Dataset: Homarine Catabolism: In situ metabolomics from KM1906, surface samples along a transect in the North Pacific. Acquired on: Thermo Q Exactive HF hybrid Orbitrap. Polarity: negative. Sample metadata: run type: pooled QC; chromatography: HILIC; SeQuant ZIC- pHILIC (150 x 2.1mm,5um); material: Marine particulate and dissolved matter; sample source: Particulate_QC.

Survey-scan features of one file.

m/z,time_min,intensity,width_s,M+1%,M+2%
731.001,10.32,3.8e4,14,-,-
155.011,10.32,3.7e4,15,-,-
428.986,10.32,3.6e4,8,-,-
259.936,10.32,3.6e4,32,-,-
426.323,10.32,3.1e4,10,-,-
125.945,10.34,3.2e5,24,-,-
187.061,10.34,1.1e5,17,-,-
820.337,10.34,6.1e4,8,-,-
99.008,10.34,2.8e4,11,-,-
292.071,10.35,1.0e5,12,-,-
837.507,10.35,4.5e4,7,-,-
604.997,10.35,3.8e4,6,-,-
604.332,10.35,3.0e4,5,-,-
145.051,10.37,1.5e5,16,-,-
109.040,10.37,1.4e5,5,-,-
181.071,10.37,1.1e5,18,-,-
157.051,10.37,9.5e4,5,-,-
159.067,10.37,8.6e4,26,-,-
148.051,10.37,8.3e4,9,-,-
168.016,10.37,7.8e4,18,-,-
121.051,10.37,6.5e4,17,-,-
186.078,10.37,6.4e4,11,-,-
227.026,10.37,5.7e4,12,-,-
782.340,10.37,5.4e4,7,-,-
105.045,10.37,5.3e4,5,-,-
189.078,10.37,4.3e4,11,-,-
147.067,10.37,4.1e4,19,-,-
198.078,10.37,3.9e4,7,-,-
150.066,10.37,3.2e4,7,-,-
111.019,10.37,3.1e4,13,-,-
285.046,10.38,6.3e4,17,-,-
283.130,10.38,4.7e4,23,-,-
587.995,10.40,4.1e4,25,-,-
550.663,10.40,4.0e4,13,-,-
93.008,10.40,3.7e4,16,-,-
447.319,10.41,4.6e4,10,-,-
134.894,10.43,3.3e5,6,-,-
169.008,10.43,9.3e4,25,-,-
130.966,10.43,4.5e4,23,-,-
128.968,10.43,3.4e4,15,-,-
99.925,10.43,3.3e4,43,-,-
500.988,10.44,8.3e4,32,-,-
200.951,10.44,6.0e4,11,-,-
764.673,10.44,5.3e4,6,-,-
624.662,10.46,3.6e4,8,-,-
164.038,10.47,6.1e4,9,-,-
553.991,10.47,4.8e4,8,-,-
650.498,10.47,3.2e4,13,-,-
178.949,10.49,3.6e4,40,-,-
246.110,10.49,3.5e4,13,-,-
566.999,10.49,3.2e4,6,-,-
115.920,10.50,3.4e4,18,-,-
703.500,10.50,3.1e4,10,-,-
694.333,10.50,3.1e4,6,-,-
427.654,10.52,5.5e4,6,-,-
170.913,10.52,3.8e4,23,-,-
838.338,10.53,4.8e4,10,-,-
116.003,10.53,3.4e4,25,-,-
804.002,10.55,5.9e4,13,-,-
732.665,10.55,3.0e4,4,-,-
327.120,10.56,2.7e5,17,18,-
65.013,10.56,5.5e4,4,-,-
676.001,10.56,5.0e4,7,-,-
163.062,10.56,4.7e4,8,-,-
210.090,10.56,3.8e4,8,-,-
729.005,10.56,3.5e4,10,-,-
122.035,10.58,4.2e4,13,-,-
496.329,10.58,3.8e4,6,-,-
434.893,10.58,3.6e4,6,-,-
769.333,10.58,3.5e4,4,-,-
657.335,10.59,9.4e4,16,-,-
287.125,10.59,7.8e4,12,-,-
172.007,10.59,4.9e4,42,-,-
380.906,10.59,4.8e4,11,-,-
837.508,10.59,3.6e4,7,-,-
157.051,10.61,7.3e4,8,-,-
501.654,10.61,5.5e4,18,-,-
764.673,10.61,4.1e4,5,-,-
185.010,10.61,3.8e4,64,-,-
273.121,10.62,1.5e5,14,-,-
152.995,10.62,5.9e4,20,-,-
245.115,10.62,4.5e4,14,-,-
620.003,10.62,4.0e4,7,-,-
127.942,10.64,1.7e5,20,-,-
352.989,10.64,1.1e5,5,-,-
385.482,10.64,9.2e4,26,-,-
274.483,10.64,5.8e4,40,-,-
604.332,10.64,4.8e4,21,-,-
232.094,10.64,4.8e4,15,-,-
479.326,10.64,4.2e4,8,-,-
337.899,10.64,3.7e4,15,-,-
499.657,10.65,1.3e5,24,-,-
445.988,10.65,8.5e4,25,-,-
661.995,10.65,7.8e4,13,-,-
304.987,10.65,4.9e4,8,-,-
155.021,10.65,4.8e4,22,-,-
586.664,10.65,4.6e4,15,-,-
182.031,10.65,3.9e4,10,-,-
231.953,10.65,3.0e4,20,-,-
514.994,10.67,9.0e4,23,83,-
302.990,10.67,8.7e4,13,-,-
173.081,10.67,8.5e4,10,-,-
149.045,10.67,6.9e4,14,-,-
342.960,10.67,3.8e4,14,-,-
338.966,10.68,1.7e5,15,-,-
804.666,10.68,5.5e4,16,-,-
541.496,10.70,7.6e4,19,-,-
593.501,10.70,4.4e4,14,-,-
108.919,10.71,3.1e5,33,-,-
106.922,10.71,3.1e5,33,-,-
327.486,10.71,1.8e5,23,-,-
340.963,10.71,1.7e5,14,-,-
307.974,10.71,5.2e4,24,-,-
755.506,10.71,5.1e4,14,-,-
749.667,10.71,3.5e4,8,-,-
91.966,10.73,2.2e5,42,-,-
570.993,10.73,1.5e5,19,-,-
730.004,10.73,1.4e5,17,-,-
640.999,10.73,1.4e5,8,-,-
428.320,10.73,8.9e4,28,-,-
227.025,10.73,6.5e4,14,-,-
567.000,10.73,3.0e4,6,-,-
835.344,10.74,1.7e5,13,-,-
834.678,10.74,1.4e5,14,-,-
252.974,10.74,1.2e5,44,-,-
513.996,10.74,1.2e5,7,-,-
543.493,10.74,1.1e5,18,-,-
677.665,10.74,1.0e5,17,-,-
787.001,10.74,9.6e4,5,-,-
443.990,10.74,9.3e4,12,-,-
93.020,10.74,9.1e4,10,-,-
692.004,10.74,7.8e4,24,-,-
756.504,10.74,6.4e4,23,-,-
662.660,10.74,6.4e4,11,-,-
301.141,10.74,5.5e4,15,-,-
649.499,10.74,5.5e4,19,-,-
326.488,10.74,5.2e4,40,-,-
546.488,10.74,5.0e4,23,-,-
398.909,10.74,4.8e4,15,-,-
380.906,10.74,4.0e4,17,-,-
812.503,10.74,3.8e4,6,-,-
236.928,10.74,3.2e4,19,-,-
836.676,10.76,2.7e5,19,33,-
199.970,10.76,1.9e5,43,-,-
345.131,10.76,1.9e5,14,18,-
837.008,10.76,1.9e5,32,-,-
597.495,10.76,1.8e5,23,-,-
411.983,10.76,1.7e5,29,-,-
568.996,10.76,1.2e5,16,-,-
841.001,10.76,1.1e5,15,90,-
766.004,10.76,1.0e5,18,-,-
380.489,10.76,8.8e4,15,-,-
586.664,10.76,7.7e4,8,-,-
554.657,10.76,6.1e4,7,-,-
733.997,10.76,5.8e4,12,-,-
210.059,10.76,4.2e4,10,-,-
837.506,10.76,4.2e4,7,-,-
128.864,10.76,3.3e4,34,-,-
517.990,10.77,2.0e5,30,-,-
490.490,10.77,1.9e5,31,-,-
146.966,10.77,1.0e5,38,-,-
819.007,10.77,9.2e4,9,-,-
492.487,10.77,8.8e4,24,-,-
786.001,10.77,8.3e4,24,106,-
587.995,10.77,7.9e4,23,-,-
838.337,10.77,7.5e4,9,-,-
132.953,10.77,6.4e4,17,-,-
514.661,10.77,5.7e4,10,-,-
406.991,10.77,5.6e4,20,-,-
462.324,10.77,5.4e4,22,-,-
360.978,10.77,4.5e4,28,-,-
386.481,10.77,4.4e4,12,-,-
874.008,10.77,3.5e4,7,-,-
444.656,10.79,7.7e4,11,-,-
639.003,10.79,6.7e4,4,-,-
659.332,10.80,1.8e5,15,-,-
784.005,10.80,1.7e5,17,-,-
598.494,10.80,1.7e5,19,56,-
840.668,10.80,1.7e5,7,-,-
305.977,10.80,1.6e5,42,-,-
160.061,10.80,1.3e5,15,-,-
595.498,10.80,1.3e5,20,-,-
639.667,10.80,1.2e5,14,-,-
784.337,10.80,1.0e5,14,-,-
567.998,10.80,1.0e5,22,-,-
276.480,10.80,9.0e4,18,-,-
624.662,10.80,8.7e4,12,152,-
518.656,10.80,8.2e4,15,121,-
150.860,10.80,7.9e4,22,-,-
572.990,10.80,7.4e4,10,44,-
821.003,10.80,6.4e4,12,-,-
459.994,10.80,6.4e4,10,-,-
277.478,10.80,5.5e4,20,-,-
359.979,10.80,5.4e4,17,-,-
189.088,10.80,5.1e4,6,-,-
748.336,10.80,5.1e4,13,-,-
644.992,10.80,5.0e4,9,-,-
691.339,10.80,4.7e4,19,-,-
839.503,10.80,4.6e4,10,-,-
97.972,10.80,4.4e4,48,-,-
784.668,10.80,3.4e4,7,-,-
836.010,10.82,3.7e5,18,-,-
837.341,10.82,3.5e5,12,-,-
250.977,10.82,3.4e5,42,-,-
106.922,10.82,3.2e5,13,-,-
838.673,10.82,3.2e5,14,-,-
694.668,10.82,3.1e5,22,20,-
694.002,10.82,3.0e5,13,-,-
407.990,10.82,2.6e5,33,-,-
515.993,10.82,2.3e5,27,-,-
460.993,10.82,2.3e5,33,-,-
623.997,10.82,2.3e5,23,59,-
839.339,10.82,2.2e5,13,-,-
463.988,10.82,2.2e5,31,-,-
621.999,10.82,1.8e5,25,-,-
658.001,10.82,1.7e5,12,-,-
783.007,10.82,1.7e5,20,-,-
410.985,10.82,1.6e5,26,-,-
435.490,10.82,1.6e5,28,-,-
677.000,10.82,1.5e5,23,49,84
436.488,10.82,1.5e5,29,-,-
640.333,10.82,1.5e5,6,-,-
569.995,10.82,1.2e5,23,-,-
697.996,10.82,1.1e5,18,-,-
678.331,10.82,1.0e5,16,-,-
800.673,10.82,9.8e4,21,-,-
287.110,10.82,9.7e4,13,-,-
803.336,10.82,9.3e4,14,-,-
571.991,10.82,8.8e4,16,-,-
606.329,10.82,8.8e4,6,-,-
820.338,10.82,8.7e4,7,-,-
426.988,10.82,8.5e4,18,-,-
481.323,10.82,7.9e4,12,-,-
804.001,10.82,7.8e4,12,-,-
588.661,10.82,7.6e4,14,-,-
698.661,10.82,7.5e4,28,-,-
553.325,10.82,7.5e4,37,-,-
764.672,10.82,7.5e4,11,-,-
768.000,10.82,7.4e4,10,-,-
496.994,10.82,7.2e4,19,-,-
482.654,10.82,6.8e4,13,-,-
626.991,10.82,6.7e4,22,-,-
550.662,10.82,6.2e4,22,-,-
607.661,10.82,6.2e4,17,-,-
650.498,10.82,6.0e4,21,-,-
836.341,10.82,6.0e4,8,-,-
620.002,10.82,5.4e4,14,-,-
412.982,10.82,5.3e4,25,-,-
585.999,10.82,5.0e4,12,-,-
835.676,10.82,4.6e4,6,-,-
750.333,10.82,4.6e4,6,-,-
461.658,10.82,4.4e4,7,-,-
656.004,10.82,3.6e4,7,-,-
176.952,10.82,3.1e4,28,-,-
409.987,10.83,3.4e5,33,-,-
328.485,10.83,3.4e5,39,-,-
695.334,10.83,3.3e5,22,-,-
108.919,10.83,2.9e5,13,-,-
299.986,10.83,2.8e5,34,-,-
288.104,10.83,2.5e5,11,-,-
383.485,10.83,2.1e5,32,-,-
461.991,10.83,2.0e5,30,-,-
408.988,10.83,1.9e5,26,-,-
488.493,10.83,1.7e5,30,-,-
358.980,10.83,1.7e5,37,-,-
498.326,10.83,1.6e5,26,-,-
802.005,10.83,1.5e5,9,-,-
641.665,10.83,1.5e5,8,-,-
660.664,10.83,1.4e5,15,-,-
353.988,10.83,1.4e5,20,-,-
675.002,10.83,1.3e5,5,65,-
332.479,10.83,1.3e5,16,-,-
434.491,10.83,1.3e5,33,-,-
675.668,10.83,1.2e5,14,73,-
661.329,10.83,1.1e5,15,-,-
203.056,10.83,1.1e5,13,-,-
730.669,10.83,1.0e5,12,84,-
487.495,10.83,9.1e4,15,-,-
605.663,10.83,8.6e4,18,-,-
818.341,10.83,8.4e4,10,-,-
479.992,10.83,7.5e4,11,-,-
622.665,10.83,7.3e4,15,-,-
781.009,10.83,7.2e4,30,-,-
656.669,10.83,6.3e4,16,-,-
703.500,10.83,6.0e4,21,-,-
227.027,10.83,5.9e4,11,-,-
702.502,10.83,5.7e4,13,-,-
540.497,10.83,5.5e4,22,-,-
426.323,10.83,4.7e4,32,-,-
483.319,10.83,4.4e4,10,-,-
493.485,10.83,4.3e4,29,-,-
213.073,10.83,3.9e4,10,-,-
196.973,10.83,3.7e4,11,-,-
648.503,10.83,3.5e4,15,-,-
162.842,10.83,3.3e4,5,-,-
621.334,10.83,3.2e4,5,-,-
355.985,10.85,3.6e5,32,-,-
354.986,10.85,3.6e5,40,-,-
246.982,10.85,3.1e5,44,-,-
174.077,10.85,2.5e5,13,-,-
382.486,10.85,2.1e5,28,-,-
331.480,10.85,2.1e5,28,-,-
127.942,10.85,2.0e5,17,-,-
381.488,10.85,2.0e5,12,-,-
693.336,10.85,1.9e5,23,-,-
658.667,10.85,1.6e5,14,-,-
498.991,10.85,1.5e5,9,-,-
642.331,10.85,1.4e5,14,-,-
302.981,10.85,1.3e5,27,-,-
110.916,10.85,1.2e5,36,-,-
604.997,10.85,1.1e5,12,-,-
552.660,10.85,1.1e5,15,-,-
606.994,10.85,9.5e4,14,-,-
275.481,10.85,9.1e4,19,-,-
480.658,10.85,8.6e4,6,-,-
481.989,10.85,7.7e4,14,-,-
621.000,10.85,7.3e4,17,-,-
799.342,10.85,7.0e4,7,-,-
247.059,10.85,6.9e4,15,-,-
300.984,10.85,6.9e4,19,-,-
781.675,10.85,6.8e4,10,120,-
817.675,10.85,6.6e4,17,-,-
463.655,10.85,6.3e4,19,-,-
838.505,10.85,6.3e4,10,-,-
758.501,10.85,5.1e4,9,-,-
409.321,10.85,4.1e4,16,-,-
733.332,10.85,3.6e4,10,-,-
333.916,10.85,3.6e4,16,-,-
695.999,10.86,3.3e5,14,-,-
696.665,10.86,2.6e5,13,-,-
785.004,10.86,1.9e5,16,-,-
622.998,10.86,1.9e5,28,-,-
596.497,10.86,1.7e5,14,-,-
516.991,10.86,1.5e5,17,70,-
491.488,10.86,1.4e5,33,-,-
445.322,10.86,1.4e5,8,-,-
542.494,10.86,1.3e5,13,-,-
500.322,10.86,1.2e5,8,-,-
835.011,10.86,1.2e5,20,-,-
783.672,10.86,1.1e5,14,-,-
438.485,10.86,1.1e5,28,-,-
839.669,10.86,1.1e5,4,-,-
544.491,10.86,1.0e5,14,-,-
623.330,10.86,9.9e4,22,-,-
551.328,10.86,9.9e4,9,-,-
841.998,10.86,8.3e4,11,-,-
728.006,10.86,8.2e4,13,-,-
594.499,10.86,8.2e4,21,-,-
427.654,10.86,8.0e4,10,-,-
679.662,10.86,7.9e4,9,-,-
443.325,10.86,7.7e4,4,-,-
446.653,10.86,7.6e4,14,-,-
840.334,10.86,7.0e4,9,-,-
695.000,10.86,6.4e4,14,-,-
112.998,10.86,6.4e4,49,-,-
608.326,10.86,6.1e4,10,-,-
704.500,10.86,5.7e4,23,-,-
458.996,10.86,5.7e4,22,-,-
447.320,10.86,5.6e4,14,-,-
728.671,10.86,5.4e4,26,117,-
249.055,10.86,5.0e4,45,-,-
651.497,10.86,5.0e4,11,-,-
433.493,10.86,4.4e4,19,-,-
754.507,10.86,4.0e4,4,-,-
464.987,10.88,2.5e5,37,39,49
692.671,10.88,2.1e5,7,-,-
357.982,10.88,1.9e5,34,-,-
697.331,10.88,1.8e5,14,-,-
489.491,10.88,1.7e5,29,-,-
437.487,10.88,1.6e5,30,-,-
384.483,10.88,1.5e5,27,-,-
801.339,10.88,1.3e5,10,-,-
785.669,10.88,1.3e5,17,-,-
497.660,10.88,1.2e5,9,-,-
802.671,10.88,1.2e5,21,-,-
642.996,10.88,9.7e4,14,-,-
765.338,10.88,9.5e4,7,-,-
819.672,10.88,9.0e4,10,-,-
545.490,10.88,8.4e4,23,-,-
549.998,10.88,7.7e4,10,-,-
304.978,10.88,7.6e4,6,-,-
749.001,10.88,7.2e4,10,-,-
822.336,10.88,6.9e4,7,-,-
821.669,10.88,6.8e4,11,-,-
800.008,10.88,6.7e4,23,-,-
211.082,10.88,6.5e4,11,-,-
757.503,10.88,6.0e4,16,-,-
747.008,10.88,5.3e4,5,-,-
603.666,10.88,5.2e4,23,-,-
873.341,10.88,5.0e4,14,-,-
425.657,10.88,4.9e4,26,-,-
589.327,10.88,4.0e4,30,-,-
239.004,10.88,3.9e4,13,-,-
486.496,10.88,3.7e4,41,-,-
330.482,10.89,3.5e5,32,-,-
834.012,10.89,1.2e5,15,-,-
551.994,10.89,9.8e4,10,-,-
439.484,10.89,7.4e4,13,-,-
587.330,10.89,7.2e4,26,-,-
705.498,10.89,6.2e4,15,-,-
